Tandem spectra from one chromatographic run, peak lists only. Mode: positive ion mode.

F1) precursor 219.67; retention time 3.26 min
ms2 <- data.frame(m_z = c(89.95, 116.90, 117.86, 150.88, 159.09, 173.00, 175.97, 201.03, 201.93, 203.00),
  height = c(43, 47, 19, 21, 28, 21, 100, 95, 45, 22))

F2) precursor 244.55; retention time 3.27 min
ms2 <- data.frame(m_z = c(119.96, 128.95, 146.92, 155.99, 171.00, 180.97, 217.08, 226.04, 227.00, 228.02),
  height = c(7, 6, 26, 4, 7, 12, 13, 48, 100, 11))

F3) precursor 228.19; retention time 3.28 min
ms2 <- data.frame(m_z = c(69.82, 116.01, 167.06, 180.96, 184.02, 185.10, 197.11, 199.03, 209.02, 209.99),
  height = c(19, 3, 3, 4, 5, 6, 3, 8, 100, 17))

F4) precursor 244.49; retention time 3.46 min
ms2 <- data.frame(m_z = c(119.96, 128.93, 146.95, 170.91, 181.02, 216.99, 225.00, 226.09, 227.03, 228.03),
  height = c(8, 6, 30, 9, 17, 19, 19, 68, 100, 13))

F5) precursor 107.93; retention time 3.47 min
ms2 <- data.frame(m_z = c(59.91, 60.82, 61.84, 72.77, 78.81, 79.85, 88.92, 90.98, 92.83, 95.50),
  height = c(32, 35, 5, 6, 93, 13, 53, 15, 100, 7))

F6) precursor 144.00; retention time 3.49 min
ms2 <- data.frame(m_z = c(96.83, 97.87, 100.92, 101.85, 103.79, 122.37, 124.92, 131.21, 131.84, 134.50),
  height = c(100, 6, 26, 7, 3, 3, 12, 7, 5, 3))

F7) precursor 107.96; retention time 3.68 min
ms2 <- data.frame(m_z = c(59.89, 60.78, 78.95, 79.85, 86.95, 88.76, 90.84, 92.84, 95.39, 95.98),
  height = c(26, 53, 100, 13, 8, 34, 40, 93, 6, 6))

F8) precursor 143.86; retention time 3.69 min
ms2 <- data.frame(m_z = c(96.88, 97.86, 100.86, 101.82, 119.85, 122.42, 124.87, 131.30, 133.85, 134.49),
  height = c(100, 8, 30, 9, 3, 7, 17, 14, 3, 3))

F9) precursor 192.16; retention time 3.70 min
ms2 <- data.frame(m_z = c(61.81, 118.87, 122.76, 124.75, 149.84, 164.06, 172.99, 173.91, 174.84, 182.97),
  height = c(11, 12, 24, 4, 13, 3, 55, 100, 30, 9))

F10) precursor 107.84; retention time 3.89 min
ms2 <- data.frame(m_z = c(59.96, 60.87, 78.83, 79.86, 86.59, 88.86, 90.95, 92.87, 94.48, 95.26),
  height = c(16, 25, 100, 7, 5, 34, 27, 56, 3, 6))

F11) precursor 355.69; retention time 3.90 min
ms2 <- data.frame(m_z = c(130.00, 164.90, 267.02, 284.97, 286.92, 308.95, 311.05, 337.08, 338.14, 339.08),
  height = c(7, 13, 22, 34, 17, 11, 47, 100, 35, 6))

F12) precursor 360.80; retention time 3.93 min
ms2 <- data.frame(m_z = c(139.86, 180.98, 214.09, 245.02, 246.15, 291.87, 300.73, 324.93, 343.04, 343.98),
  height = c(13, 13, 100, 24, 19, 15, 29, 57, 32, 18))

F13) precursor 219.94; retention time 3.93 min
ms2 <- data.frame(m_z = c(89.82, 117.00, 132.89, 158.94, 173.03, 175.94, 177.03, 200.96, 201.99, 203.05),
  height = c(67, 45, 33, 42, 25, 67, 22, 100, 64, 49))

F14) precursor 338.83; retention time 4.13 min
ms2 <- data.frame(m_z = c(198.10, 212.12, 226.09, 240.16, 254.21, 268.18, 303.24, 304.28, 321.24, 322.17),
  height = c(6, 5, 7, 7, 6, 6, 55, 11, 100, 18))

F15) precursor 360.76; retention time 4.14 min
ms2 <- data.frame(m_z = c(213.96, 229.99, 244.99, 270.11, 270.99, 300.82, 324.94, 338.27, 342.03, 343.03),
  height = c(100, 11, 64, 13, 14, 16, 45, 12, 30, 25))

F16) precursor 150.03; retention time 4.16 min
ms2 <- data.frame(m_z = c(103.56, 104.07, 119.87, 120.97, 122.01, 132.97),
  height = c(4, 6, 6, 100, 13, 46))

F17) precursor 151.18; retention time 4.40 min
ms2 <- data.frame(m_z = c(103.87, 104.88, 109.78, 127.83, 129.97, 131.92, 132.81, 133.85, 139.17),
  height = c(35, 2, 17, 5, 4, 13, 100, 8, 5))

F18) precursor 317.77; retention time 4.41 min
ms2 <- data.frame(m_z = c(165.83, 170.01, 181.95, 201.07, 249.02, 249.91, 256.20, 274.05, 298.96, 300.07),
  height = c(14, 61, 12, 12, 22, 12, 43, 13, 100, 51))

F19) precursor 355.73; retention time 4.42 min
ms2 <- data.frame(m_z = c(207.97, 240.01, 245.97, 266.98, 284.99, 286.98, 311.26, 337.02, 338.05, 339.14),
  height = c(13, 7, 6, 7, 17, 8, 9, 100, 38, 11))

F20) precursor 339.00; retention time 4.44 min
ms2 <- data.frame(m_z = c(198.11, 212.21, 226.13, 240.18, 254.19, 268.20, 303.31, 304.29, 321.25, 322.23),
  height = c(5, 6, 5, 6, 6, 4, 46, 9, 100, 16))

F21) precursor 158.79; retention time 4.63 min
ms2 <- data.frame(m_z = c(69.84, 72.75, 73.88, 98.73, 111.92, 112.90, 113.87, 114.91, 131.89, 140.86),
  height = c(4, 2, 13, 5, 34, 8, 100, 11, 5, 4))

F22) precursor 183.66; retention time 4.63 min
ms2 <- data.frame(m_z = c(136.85, 137.92, 138.86, 141.87, 154.96, 164.95, 165.94, 167.00, 171.14, 174.30),
  height = c(21, 8, 4, 20, 6, 33, 100, 13, 4, 9))

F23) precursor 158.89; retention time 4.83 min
ms2 <- data.frame(m_z = c(69.86, 73.87, 98.75, 111.90, 112.89, 113.88, 114.91, 115.93, 131.86, 140.89),
  height = c(5, 11, 6, 33, 10, 100, 12, 3, 7, 4))

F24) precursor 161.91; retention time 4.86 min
ms2 <- data.frame(m_z = c(59.83, 89.86, 101.87, 102.78, 114.89, 115.90, 129.99, 132.81, 142.90, 143.90),
  height = c(32, 77, 9, 23, 23, 12, 12, 95, 100, 97))

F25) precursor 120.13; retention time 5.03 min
ms2 <- data.frame(m_z = c(57.80, 58.79, 59.81, 71.83, 72.83, 73.83, 101.83, 102.76),
  height = c(11, 32, 14, 12, 24, 82, 100, 6))

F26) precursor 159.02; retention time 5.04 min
ms2 <- data.frame(m_z = c(69.82, 72.75, 73.87, 98.76, 111.91, 112.89, 113.82, 114.87, 131.87, 140.91),
  height = c(4, 2, 12, 6, 36, 11, 100, 12, 7, 5))

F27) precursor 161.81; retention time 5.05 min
ms2 <- data.frame(m_z = c(59.85, 89.85, 101.84, 102.85, 114.90, 115.95, 129.91, 132.83, 142.91, 143.86),
  height = c(26, 81, 7, 19, 24, 9, 10, 95, 100, 95))

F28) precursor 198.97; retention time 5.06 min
ms2 <- data.frame(m_z = c(137.89, 154.04, 154.99, 162.87, 179.95, 180.97),
  height = c(3, 100, 10, 2, 10, 12))

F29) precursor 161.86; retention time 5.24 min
ms2 <- data.frame(m_z = c(59.84, 83.84, 89.85, 102.87, 114.88, 115.99, 130.07, 132.84, 142.94, 143.89),
  height = c(24, 5, 77, 19, 24, 13, 11, 86, 100, 94))

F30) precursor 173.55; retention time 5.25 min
ms2 <- data.frame(m_z = c(69.86, 115.97, 126.89, 127.93, 130.95, 145.05, 154.98, 155.92, 160.67, 163.90),
  height = c(44, 39, 100, 49, 81, 28, 57, 37, 15, 26))

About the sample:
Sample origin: Streptomyces coelicolor
Instrument: LTQ FT
Preparation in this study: nanoDESI-MS directly from colonies on agar; polar and non-polar extraction solvents; LTQ FT instrument.
Run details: treatment: HYM signaling metabolite; material: colony on agar; strain: M145
Data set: Streptomyces coelicolor vs. bacterial signaling molecules
